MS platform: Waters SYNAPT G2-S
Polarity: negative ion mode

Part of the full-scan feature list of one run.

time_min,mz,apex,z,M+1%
13.59,166.910,4.5e2,-,-
13.59,316.868,2.5e2,-,-
13.59,341.837,2.4e2,-,-
13.59,416.756,2.3e2,-,-
13.59,322.882,2.2e2,-,-
13.61,195.905,2.6e2,-,-
13.61,232.973,2.1e2,-,-
13.61,157.932,2.0e2,-,-
13.62,307.854,8.5e2,-,-
13.62,282.852,3.5e2,-,-
13.64,339.828,2.4e2,-,-
13.64,311.833,2.2e2,-,-
13.69,343.913,6.9e2,-,-
13.71,101.941,6.2e2,-,-
13.73,235.926,7.9e2,-,-
13.73,151.924,2.8e2,-,-
13.73,352.853,2.8e2,-,-
13.73,309.866,2.6e2,-,-
13.75,145.931,1.8e3,-,-
13.75,112.985,3.4e2,-,-
13.75,243.878,2.5e2,-,-
13.75,217.860,2.4e2,-,-
13.75,313.811,2.3e2,-,-
13.77,195.912,3.6e2,-,-
13.77,238.889,2.9e2,-,-
13.77,198.881,2.8e2,-,-
13.77,134.866,2.4e2,-,-
13.79,239.902,8.4e2,-,-
13.79,207.931,4.4e2,-,-
13.79,170.890,2.8e2,-,-
13.79,332.856,2.3e2,-,-
13.81,272.824,3.2e2,-,-
13.82,264.871,5.6e2,-,-
13.84,133.931,3.5e2,-,-
13.84,332.860,2.6e2,-,-
13.87,162.839,2.1e2,-,-
13.94,291.863,4.9e2,-,-
13.94,213.887,3.6e2,-,-
13.95,377.795,3.3e2,-,-
13.95,179.882,2.6e2,-,-
13.97,248.846,9.5e2,-,-
13.97,243.879,2.8e2,-,-
13.97,313.811,2.4e2,-,-
13.97,163.941,2.3e2,-,-
13.99,272.828,4.5e2,-,-
13.99,346.812,3.8e2,-,-
13.99,254.916,2.8e2,-,-
13.99,287.831,2.8e2,-,-
13.99,162.893,2.2e2,-,-
14.01,247.838,3.0e3,-,-
14.01,245.859,1.3e3,-,-
14.01,151.887,4.7e2,-,-
14.01,169.896,2.3e2,-,-
14.02,270.828,1.4e3,-,-
14.02,390.776,3.3e2,-,-
14.02,195.914,2.8e2,-,-
14.02,509.715,2.7e2,-,-
14.02,384.760,2.5e2,-,-
14.02,239.885,2.1e2,-,-
14.04,503.696,2.1e2,-,-
14.06,241.882,1.6e3,-,-
14.06,232.874,1.1e3,-,-
14.06,315.825,9.9e2,-,-
14.06,367.786,6.8e2,-,-
14.06,352.822,5.0e2,-,-
14.06,368.795,4.4e2,-,-
14.06,249.834,3.2e2,-,-
14.06,345.805,2.5e2,-,-
14.06,156.892,2.3e2,-,-
14.06,256.850,2.0e2,-,-
14.07,374.803,5.6e2,-,-
14.07,153.902,4.1e2,-,-
14.07,371.838,3.3e2,-,-
14.07,218.904,2.9e2,-,-
14.07,247.854,2.7e2,-,-
14.07,286.802,2.3e2,-,-
14.09,197.892,8.8e2,-,-
14.09,338.815,4.2e2,-,-
14.09,309.869,3.9e2,-,-
14.09,271.836,3.7e2,-,-
14.09,272.826,3.5e2,-,-
14.09,283.264,3.1e2,-,-
14.09,341.843,2.1e2,-,-
14.12,226.917,5.1e2,-,-
14.12,136.922,3.4e2,-,-
14.12,188.855,2.2e2,-,-
14.14,364.765,2.1e2,-,-
14.19,194.928,3.3e2,-,-
14.19,316.885,2.2e2,-,-
14.21,336.857,4.8e2,-,-
14.21,390.772,3.0e2,-,-
14.22,280.876,2.3e2,-,-
14.22,451.737,2.1e2,-,-
14.24,245.843,2.6e2,-,-
14.27,136.923,4.1e2,-,-
14.27,332.797,2.5e2,-,-
14.32,389.768,6.6e2,-,-
14.32,235.925,5.1e2,-,-
14.34,160.843,2.7e2,-,-
14.35,259.815,2.3e2,-,-
14.41,374.805,3.7e2,-,-
14.41,234.870,2.9e2,-,-
14.41,368.792,2.8e2,-,-
14.44,330.840,7.1e2,-,-
14.46,136.924,2.8e2,-,-
14.50,315.828,4.7e2,-,-
14.52,247.856,2.2e2,-,-
14.54,276.847,2.4e2,-,-
14.57,390.773,2.0e2,-,-
14.67,384.813,2.3e2,-,-
14.67,146.937,2.0e2,-,-
